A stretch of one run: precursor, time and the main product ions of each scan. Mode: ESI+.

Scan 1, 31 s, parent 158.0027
ions <- data.frame(moz = c(125.0026, 106.9923, 97.0080, 78.9976, 158.0027),
  ab = c(100.0, 90.1, 56.4, 21.2, 2.8))

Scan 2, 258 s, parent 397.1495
ions <- data.frame(moz = c(333.1342, 379.1378, 315.1232, 361.1291, 380.1350, 397.1451, 362.1250, 273.1129, 287.1283, 227.1070, 351.1448, 269.1175, 271.1331, 343.1178, 297.1128, 319.1195, 241.1225, 215.1067, 245.1172, 316.1238, 255.1013, 231.1017, 243.1386, 229.1221, 315.1593, 185.0964, 301.1083, 173.0962, 259.1330, 157.1013, 187.1114, 199.1117, 362.1721, 175.0757, 217.1219, 201.0913),
  ab = c(100.0, 89.9, 86.0, 80.6, 74.3, 67.1, 65.8, 57.9, 56.6, 51.0, 49.2, 47.8, 43.8, 43.3, 43.1, 40.4, 38.9, 38.7, 36.8, 36.4, 35.7, 35.1, 34.1, 33.7, 33.3, 32.0, 32.0, 32.0, 31.7, 30.8, 30.7, 30.7, 30.3, 30.2, 30.0, 30.0))

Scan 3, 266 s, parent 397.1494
ions <- data.frame(moz = c(333.1338, 379.1381, 361.1284, 315.1229, 397.1456, 362.1253, 380.1331, 273.1124, 287.1279, 227.1073, 199.1118, 351.1428, 241.1221, 269.1173, 245.1166, 173.0963, 319.1180, 343.1176, 297.1125, 157.1013, 203.1066, 334.1327, 215.1065, 271.1334, 316.1242, 362.1709, 305.1389, 255.1015, 171.1169, 315.1586, 291.1232, 229.1221, 259.1327, 213.0915, 163.0754, 301.1075),
  ab = c(100.0, 84.8, 80.6, 77.9, 73.7, 73.3, 63.4, 60.2, 59.6, 49.5, 48.2, 46.6, 45.8, 45.4, 44.3, 43.9, 42.0, 42.0, 41.3, 39.5, 39.0, 38.1, 36.6, 36.4, 36.3, 35.9, 35.0, 34.4, 34.2, 34.2, 33.3, 32.4, 31.4, 31.0, 30.9, 30.8))

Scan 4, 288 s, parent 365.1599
ions <- data.frame(moz = c(348.1818, 347.1521, 301.1442, 365.1644, 304.1908, 329.1394, 255.1380, 241.1226, 283.1336, 319.1569, 347.1135, 273.1491, 301.1079, 199.1122, 259.1338, 287.1293, 213.1272, 171.1170, 273.1134, 157.1011, 245.1166, 255.1021, 227.1059, 319.1191, 211.1122, 213.0916, 229.1222, 173.0959, 145.1013, 311.1285, 159.1170, 185.0958, 348.1457, 231.1370, 227.1422, 185.1326),
  ab = c(100.0, 99.3, 96.2, 95.6, 89.8, 80.4, 65.2, 60.9, 60.1, 53.9, 50.4, 46.2, 45.5, 43.1, 40.9, 40.4, 39.8, 39.7, 37.9, 37.3, 37.1, 36.8, 36.6, 33.8, 33.1, 32.8, 32.3, 31.9, 31.2, 31.0, 30.9, 30.6, 30.4, 30.3, 29.9, 29.7))

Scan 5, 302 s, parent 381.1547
ions <- data.frame(moz = c(363.1418, 317.1390, 381.1512, 299.1283, 271.1335, 345.1336, 335.1497, 229.1224, 257.1173, 243.1378, 364.1404, 215.1068, 289.1436, 253.1227, 211.1125, 275.1284, 255.1384, 171.1171, 157.1012, 327.1231, 189.0914, 285.1125, 303.1236, 173.0962, 299.1646, 145.1012, 345.1718, 119.0858, 346.1336, 317.1750, 161.0964, 239.1070, 227.1433, 301.1440, 187.1117, 109.0653),
  ab = c(100.0, 86.1, 77.9, 74.7, 73.2, 68.6, 50.8, 49.9, 48.7, 47.7, 47.6, 43.7, 42.3, 40.8, 38.1, 37.2, 36.2, 35.2, 34.7, 34.1, 33.6, 32.9, 32.7, 32.4, 32.0, 31.4, 31.1, 30.2, 29.7, 29.1, 28.5, 28.0, 27.9, 27.8, 27.5, 27.3))

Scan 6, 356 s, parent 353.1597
ions <- data.frame(moz = c(289.1439, 335.1498, 317.1389, 243.1379, 271.1334, 353.1555, 336.1506, 162.1278, 229.1222, 307.1529, 187.1119, 318.1416, 247.1329, 275.1283, 261.1484, 201.1273, 159.1168, 215.1071, 245.1538, 173.1326, 293.1391, 257.1177, 133.1012, 173.0963, 145.1014, 157.1012, 244.1600, 299.1285, 171.1165, 189.0910, 219.1375, 149.0963, 317.1754, 147.0804, 161.0963, 119.0860),
  ab = c(100.0, 92.5, 75.4, 69.6, 61.9, 59.8, 59.6, 58.2, 54.6, 54.2, 44.1, 43.5, 43.0, 42.7, 39.6, 38.5, 38.4, 37.6, 37.2, 34.6, 34.6, 33.9, 33.8, 33.4, 33.4, 33.3, 32.6, 31.1, 30.5, 30.1, 29.3, 29.1, 29.1, 28.7, 28.7, 28.5))

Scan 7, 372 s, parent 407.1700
ions <- data.frame(moz = c(407.1665, 343.1542, 389.1545, 371.1485, 371.1871, 389.2063, 297.1489, 361.1647, 325.1438, 325.1805, 255.1384, 343.1911, 269.1524, 109.0650, 241.1222, 315.1598, 283.1332, 95.0859, 145.1016, 390.1570, 133.1013, 119.0858, 173.0966, 209.1327, 105.0703, 329.1390, 301.1439, 211.1122, 171.1165, 107.0859, 159.1169, 225.1271, 135.0807, 93.0705, 269.1201, 215.1077),
  ab = c(100.0, 54.7, 48.7, 40.2, 34.5, 32.8, 32.3, 32.1, 31.8, 28.5, 26.9, 25.6, 25.4, 25.3, 24.8, 24.2, 23.9, 23.4, 22.8, 22.6, 22.5, 22.5, 22.4, 22.3, 22.3, 22.2, 22.2, 22.0, 21.7, 21.2, 21.0, 20.7, 20.5, 20.2, 19.7, 19.5))

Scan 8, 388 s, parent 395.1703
ions <- data.frame(moz = c(395.1672, 377.1566, 331.1539, 359.1485, 378.1577, 313.1435, 360.1492, 243.1377, 119.0858, 271.1328, 297.1486, 317.1388, 285.1484, 105.0703, 229.1222, 145.1013, 299.1280, 159.1168, 349.1640, 107.0858, 313.1804, 161.0959, 133.1014, 341.1380, 303.1589, 171.1169, 187.1113, 157.1014, 95.0861, 109.0650, 289.1436, 215.1072, 121.1013, 173.0963, 360.1896, 95.0496),
  ab = c(100.0, 95.2, 75.3, 74.4, 71.2, 69.3, 64.5, 60.1, 58.4, 56.8, 56.1, 53.7, 53.2, 53.2, 51.8, 48.6, 46.5, 45.9, 45.3, 44.4, 43.7, 43.5, 42.2, 42.2, 41.8, 41.6, 41.5, 40.3, 40.0, 40.0, 39.7, 37.7, 37.5, 37.2, 36.9, 36.8))

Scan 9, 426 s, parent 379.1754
ions <- data.frame(moz = c(379.1733, 361.1644, 362.1650, 343.1540, 315.1593, 344.1568, 333.1700, 297.1487, 319.1541, 269.1535, 301.1435, 107.0858, 287.1645, 145.1012, 273.1484, 255.1385, 157.1011, 287.0856, 227.1429, 171.1168, 133.1014, 361.2025, 119.0859, 316.1621, 109.0652, 159.1168, 199.1118, 213.1277, 343.1909, 121.1017, 185.1329, 159.0808, 81.0705, 187.1121, 241.1225, 95.0861),
  ab = c(100.0, 68.3, 61.5, 56.3, 52.1, 43.3, 42.2, 39.6, 39.4, 38.3, 37.4, 36.1, 34.6, 34.2, 33.9, 33.9, 30.9, 30.4, 29.2, 28.7, 28.5, 27.4, 27.3, 25.8, 25.4, 25.0, 25.0, 24.6, 24.0, 23.9, 23.1, 23.0, 22.6, 22.5, 21.9, 21.8))

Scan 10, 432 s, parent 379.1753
ions <- data.frame(moz = c(379.1742, 361.1643, 315.1591, 343.1533, 362.1655, 255.1380, 297.1487, 319.1543, 333.1695, 269.1540, 344.1563, 107.0859, 171.1167, 287.1643, 273.1487, 187.1119, 159.1165, 301.1432, 157.1016, 316.1618, 133.1010, 343.1910, 145.1015, 173.0962, 361.2023, 119.0857, 121.1015, 315.1957, 227.1424, 93.0705, 213.1283, 229.1226, 241.1225, 217.1225, 105.0700, 147.0804),
  ab = c(100.0, 87.9, 70.8, 62.5, 59.5, 48.3, 45.7, 42.7, 42.3, 41.0, 39.7, 35.5, 35.3, 34.8, 34.8, 33.5, 33.4, 33.1, 32.9, 32.7, 32.7, 32.4, 32.3, 31.5, 31.3, 30.5, 30.2, 29.5, 29.4, 29.3, 29.1, 28.1, 28.1, 27.9, 27.5, 27.5))

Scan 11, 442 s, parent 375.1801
ions <- data.frame(moz = c(375.1790, 357.1700, 311.1646, 329.1747, 157.1015, 283.1697, 339.1593, 119.0857, 171.1170, 255.1384, 205.0980, 269.1541, 185.1325, 315.1590, 107.0860, 357.2072, 109.0652, 133.1009, 357.1304, 173.0960, 311.2006, 169.1010, 339.1897, 93.0702, 225.1277, 183.1168, 81.0705, 223.1484, 199.1121, 187.1116, 297.1494, 135.0805, 227.1076, 95.0861, 123.0806, 131.0857),
  ab = c(100.0, 24.1, 18.0, 15.7, 11.0, 11.0, 10.7, 10.6, 10.4, 10.2, 10.0, 9.6, 9.6, 9.2, 9.1, 8.9, 8.5, 8.3, 8.3, 8.1, 8.1, 8.0, 7.9, 7.9, 7.8, 7.7, 7.7, 7.6, 7.5, 7.3, 7.1, 6.9, 6.8, 6.8, 6.8, 6.8))

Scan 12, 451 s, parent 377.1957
ions <- data.frame(moz = c(377.1969, 84.0813, 359.1856, 313.1799, 341.1780, 359.1474, 119.0857, 331.1906, 107.0858, 171.1171, 331.1536, 295.1689, 93.0704, 299.1646, 285.1853, 173.0961, 159.1167, 271.1670, 135.0805, 285.1489, 271.1316, 253.1223, 157.1012, 267.1731, 105.0701, 313.1436, 109.0650, 95.0860, 342.1778, 267.1397, 145.1011, 185.1322, 81.0706, 133.1012, 147.0803, 187.1117),
  ab = c(100.0, 92.7, 87.4, 63.8, 58.1, 49.6, 46.2, 43.4, 39.7, 39.3, 37.4, 37.1, 35.3, 34.5, 34.5, 33.8, 32.7, 32.3, 32.0, 31.7, 31.4, 31.4, 31.3, 30.6, 30.5, 30.2, 30.1, 29.4, 29.0, 28.7, 28.7, 28.7, 28.5, 28.0, 27.9, 27.9))

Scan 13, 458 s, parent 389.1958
ions <- data.frame(moz = c(389.1960, 371.1850, 86.0970, 325.1796, 353.1741, 343.1906, 119.0859, 107.0858, 297.1847, 371.1467, 145.1010, 171.1171, 187.1118, 95.0496, 109.0651, 157.1017, 105.0704, 95.0859, 311.1643, 283.1696, 133.1018, 269.1538, 343.1541, 123.0807, 173.0960, 161.0963, 239.1432, 265.1585, 223.1486, 159.1168, 227.1433, 209.1321, 329.1754, 229.1224, 297.1484, 135.0809),
  ab = c(100.0, 45.3, 40.4, 37.8, 27.7, 26.0, 20.1, 19.4, 18.9, 18.8, 18.4, 17.4, 16.1, 16.0, 16.0, 15.7, 15.3, 14.9, 14.8, 14.7, 14.5, 14.2, 14.1, 13.9, 13.9, 13.6, 13.3, 13.3, 13.1, 12.9, 12.8, 12.7, 12.7, 12.6, 12.5, 12.3))

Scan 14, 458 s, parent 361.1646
ions <- data.frame(moz = c(361.1635, 343.1542, 343.1917, 297.1491, 315.1377, 325.1435, 269.1541, 255.1385, 297.1857, 301.1439, 241.1227, 109.0651, 107.0859, 227.1426, 325.1805, 157.1010, 145.1015, 251.1434, 95.0860, 123.0806, 187.1123, 159.1169, 223.1481, 133.1012, 173.0962, 105.0703, 171.1176, 199.1113, 211.1483, 121.1016, 81.0706, 119.0860, 183.1167, 213.1275, 159.0804, 173.1320),
  ab = c(100.0, 47.9, 35.3, 30.4, 30.2, 23.9, 23.2, 22.4, 21.5, 19.9, 18.9, 18.2, 18.1, 17.9, 17.9, 17.0, 17.0, 16.8, 16.7, 16.7, 16.5, 16.3, 15.9, 15.5, 15.0, 14.9, 14.7, 14.7, 14.6, 14.3, 14.2, 14.1, 14.0, 14.0, 14.0, 13.7))

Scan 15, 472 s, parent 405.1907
ions <- data.frame(moz = c(405.1864, 387.1760, 387.2226, 369.1684, 388.1818, 133.1011, 145.1012, 119.0859, 107.0859, 95.0858, 109.0649, 171.1174, 121.1017, 159.1171, 81.0706, 359.1845, 341.1741, 177.0910, 95.0496, 157.1013, 147.0804, 323.1994, 187.1119, 161.0961, 174.1279, 323.1635, 109.1016, 295.1693, 147.1168, 131.0857, 281.1540, 229.1222, 123.0806, 105.0703, 239.1433, 199.1116),
  ab = c(100.0, 52.1, 43.3, 37.1, 36.7, 36.7, 34.4, 34.2, 34.0, 32.5, 32.4, 32.4, 30.7, 30.3, 29.7, 28.8, 27.5, 26.1, 25.8, 25.8, 25.8, 25.5, 25.5, 25.3, 24.9, 24.9, 24.1, 23.4, 23.0, 22.9, 22.9, 22.3, 22.1, 21.9, 21.4, 20.8))

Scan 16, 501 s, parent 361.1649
ions <- data.frame(moz = c(361.1624, 343.1907, 343.1536, 315.1591, 297.1493, 297.1857, 107.0859, 325.1800, 133.1013, 213.1274, 81.0705, 315.1959, 255.1377, 325.1428, 269.1540, 171.1171, 145.1015, 119.0859, 197.1332, 95.0860, 301.1437, 283.1330, 121.1015, 157.1015, 105.0704, 173.0966, 159.1173, 109.1018, 131.0858, 287.1646, 93.0704, 201.1277, 251.1437, 185.1331, 109.0652, 177.0915),
  ab = c(100.0, 48.4, 44.9, 38.6, 35.7, 33.0, 30.1, 28.7, 28.4, 27.1, 26.1, 26.0, 25.0, 24.3, 24.0, 23.9, 23.6, 23.4, 22.2, 21.6, 21.6, 21.5, 21.4, 19.6, 19.5, 19.1, 19.1, 19.0, 19.0, 18.6, 18.5, 18.0, 17.8, 17.4, 17.2, 17.2))

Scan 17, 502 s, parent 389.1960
ions <- data.frame(moz = c(389.1947, 371.1852, 325.1801, 343.1912, 107.0858, 133.1013, 311.1641, 353.1740, 283.1694, 109.0652, 371.2231, 119.0858, 121.1019, 93.0704, 105.0702, 95.0861, 183.1174, 173.0966, 95.0497, 145.1014, 229.1226, 269.1539, 195.1170, 171.1172, 169.1016, 187.1124, 97.0653, 121.0651, 241.1223, 329.1758, 371.1472, 157.1016, 197.1327, 123.0807, 185.1326, 199.1120),
  ab = c(100.0, 33.1, 23.5, 21.5, 20.7, 19.6, 18.7, 18.6, 17.0, 16.2, 16.2, 16.1, 15.5, 15.3, 15.3, 14.5, 14.4, 14.3, 13.6, 13.3, 13.1, 13.0, 12.8, 12.6, 12.5, 12.5, 12.3, 12.2, 12.1, 12.0, 11.9, 11.9, 11.9, 11.8, 11.7, 11.6))

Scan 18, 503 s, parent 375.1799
ions <- data.frame(moz = c(375.1784, 357.1687, 357.2061, 133.1015, 311.1645, 329.1750, 311.2013, 105.0701, 339.1964, 119.0856, 109.0651, 315.1595, 269.1527, 161.0952, 95.0858, 157.1010, 171.1173, 109.1016, 83.0496, 121.1015, 283.1697, 159.1171, 145.1015, 93.0705, 135.0807, 297.1497, 339.1580, 213.1278, 185.1330, 107.0860, 149.0964, 223.1492, 81.0706, 255.1386, 147.1170, 183.1176),
  ab = c(100.0, 36.5, 30.2, 25.8, 25.3, 23.4, 22.9, 20.8, 20.6, 19.9, 19.5, 19.4, 19.3, 19.1, 18.7, 18.6, 18.5, 18.4, 17.9, 17.9, 17.3, 16.9, 16.8, 16.8, 16.7, 16.3, 16.2, 16.1, 16.0, 15.9, 15.6, 14.7, 14.6, 14.6, 14.5, 14.3))

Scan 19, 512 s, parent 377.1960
ions <- data.frame(moz = c(377.1944, 359.1849, 341.1748, 313.1804, 119.0857, 133.1014, 107.0863, 331.1904, 295.1693, 159.1170, 95.0861, 121.1016, 161.0963, 157.1016, 93.0704, 123.0809, 135.0809, 81.0704, 109.0653, 185.0965, 105.0703, 225.1275, 159.0805, 173.0962, 271.1701, 175.1122, 239.1430, 147.0807, 95.0498, 171.1169, 303.1597, 145.1012, 255.2509, 341.1364, 299.1633, 360.1881),
  ab = c(100.0, 63.2, 50.9, 40.8, 34.2, 32.8, 31.3, 29.8, 29.3, 28.5, 27.3, 26.4, 26.3, 25.5, 24.8, 24.7, 24.7, 24.6, 24.5, 24.4, 24.1, 24.1, 23.9, 22.6, 22.5, 22.4, 22.3, 22.2, 21.5, 21.4, 20.7, 20.6, 20.5, 20.5, 20.2, 19.9))

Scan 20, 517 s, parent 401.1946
ions <- data.frame(moz = c(401.1940, 383.1840, 383.2279, 119.0856, 337.1798, 133.1013, 355.1899, 107.0860, 93.0705, 159.1170, 121.1016, 81.0706, 145.1015, 95.0497, 135.0807, 105.0704, 173.0963, 157.1016, 123.0807, 83.0497, 199.1122, 203.1072, 121.0653, 163.0758, 171.1170, 95.0862, 109.1018, 177.0914, 131.0859, 225.1275, 79.0549, 161.0966, 229.1231, 365.1737, 159.0808, 149.0964),
  ab = c(100.0, 17.3, 15.4, 14.9, 14.9, 14.4, 12.1, 11.4, 11.1, 10.9, 10.3, 10.3, 10.1, 9.9, 9.2, 8.7, 8.6, 8.4, 8.4, 8.3, 8.3, 8.1, 8.1, 8.1, 8.0, 7.9, 7.8, 7.8, 7.7, 7.7, 7.6, 7.6, 7.5, 7.5, 7.4, 7.4))

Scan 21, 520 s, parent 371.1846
ions <- data.frame(moz = c(371.1842, 353.1758, 327.1921, 133.1017, 157.1016, 171.1174, 109.1017, 119.0859, 311.1642, 183.1173, 353.2120, 161.0961, 95.0860, 107.0861, 93.0705, 121.1016, 145.1012, 81.0706, 177.0905, 325.1798, 159.0806, 159.1169, 265.1589, 83.0498, 307.1696, 105.0704, 143.0854, 173.0963, 95.0498, 131.0856, 297.1852, 197.1331, 225.1275, 221.1335, 151.0760, 123.0805),
  ab = c(100.0, 9.8, 8.3, 7.8, 6.7, 6.7, 6.6, 6.5, 6.2, 6.2, 6.0, 6.0, 6.0, 5.4, 5.3, 5.3, 5.2, 5.2, 5.1, 5.0, 5.0, 5.0, 4.9, 4.9, 4.8, 4.8, 4.7, 4.7, 4.7, 4.6, 4.5, 4.5, 4.4, 4.4, 4.4, 4.4))

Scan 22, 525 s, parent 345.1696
ions <- data.frame(moz = c(345.1679, 327.1589, 299.1642, 327.1956, 285.1487, 281.1541, 107.0857, 239.1428, 183.1170, 299.2005, 309.1483, 93.0703, 105.0701, 171.1169, 119.0860, 267.1375, 211.1118, 121.1018, 243.1392, 109.0649, 185.1325, 157.1013, 133.1015, 159.1168, 135.0805, 143.0856, 161.0960, 145.1013, 203.1070, 257.1175, 123.0807, 197.1331, 147.0808, 173.0962, 225.1276, 95.0861),
  ab = c(100.0, 34.3, 29.9, 27.4, 25.7, 22.8, 18.0, 17.8, 17.5, 16.5, 15.3, 15.3, 15.3, 14.6, 14.5, 14.5, 14.3, 14.1, 14.0, 13.7, 13.6, 13.5, 13.4, 13.3, 12.9, 12.9, 12.7, 12.6, 12.3, 12.3, 12.2, 12.1, 12.1, 11.8, 11.7, 11.5))

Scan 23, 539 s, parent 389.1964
ions <- data.frame(moz = c(389.1940, 371.1844, 107.0860, 353.1735, 133.1013, 119.0858, 135.0807, 123.0809, 121.1015, 105.0704, 343.1901, 81.0706, 157.1014, 93.0703, 145.1013, 371.2233, 91.0547, 95.0860, 209.1328, 109.0651, 325.1812, 183.1168, 143.0856, 161.0964, 109.1014, 173.0968, 131.0854, 159.1176, 147.0808, 175.1121, 95.0497, 199.1124, 171.1171, 149.0963, 293.1536, 283.1696),
  ab = c(100.0, 33.6, 25.2, 25.1, 19.8, 19.5, 19.0, 18.6, 18.1, 17.6, 17.1, 16.9, 16.8, 16.0, 15.8, 15.5, 15.4, 14.7, 14.5, 14.5, 14.4, 14.4, 14.2, 14.0, 14.0, 13.3, 13.1, 13.0, 13.0, 12.8, 12.6, 12.5, 12.5, 12.4, 12.2, 12.1))

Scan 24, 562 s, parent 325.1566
ions <- data.frame(moz = c(107.0858, 173.0961, 145.1015, 105.0706, 95.0861, 109.1016, 279.1396, 121.1015, 119.0859, 109.0650, 173.1332, 271.1703, 159.1173, 290.1834, 131.0859, 81.0706, 189.1281, 133.1016, 187.1121, 185.1329, 157.1018, 123.0808, 93.0706, 171.1175, 135.1175, 135.0807, 187.1484, 237.1279, 223.1127, 163.1121, 308.1939, 243.1388, 175.1126, 183.1178, 177.0912, 191.1073),
  ab = c(100.0, 99.7, 94.8, 92.7, 90.8, 90.3, 89.6, 88.1, 87.7, 84.9, 83.8, 83.7, 77.3, 72.8, 71.9, 71.1, 69.1, 68.7, 68.5, 66.9, 66.7, 66.6, 65.3, 63.9, 62.1, 61.8, 60.3, 57.0, 56.7, 56.5, 54.3, 53.1, 51.6, 51.1, 49.2, 48.8))

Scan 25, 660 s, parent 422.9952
ions <- data.frame(moz = c(422.9954, 109.1019, 107.0858, 95.0863, 81.0705, 405.2783, 105.0703, 111.0808, 93.0705, 119.0858, 133.1012, 247.1479, 159.1172, 183.1173, 145.1011, 274.0349, 147.1170, 157.1011, 223.1118, 131.0861, 123.0804, 135.1174, 123.1171, 173.1330, 171.1173, 95.0496, 187.1122, 207.1160, 161.1323, 137.0966, 79.0548, 121.1017, 151.1120, 250.1365, 265.1584, 127.1120),
  ab = c(100.0, 12.4, 10.9, 10.8, 9.2, 9.1, 9.0, 8.8, 8.5, 8.0, 7.0, 6.4, 6.3, 6.1, 6.0, 5.6, 5.5, 5.4, 5.2, 5.0, 4.9, 4.8, 4.8, 4.6, 4.6, 4.6, 4.6, 4.6, 4.5, 4.4, 4.4, 4.4, 4.4, 4.0, 4.0, 4.0))

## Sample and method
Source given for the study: environmental samples
MS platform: Q Exactive
Preparation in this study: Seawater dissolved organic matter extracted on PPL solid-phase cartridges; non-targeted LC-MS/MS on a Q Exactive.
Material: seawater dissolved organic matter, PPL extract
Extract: PPL solid-phase extraction
Setting: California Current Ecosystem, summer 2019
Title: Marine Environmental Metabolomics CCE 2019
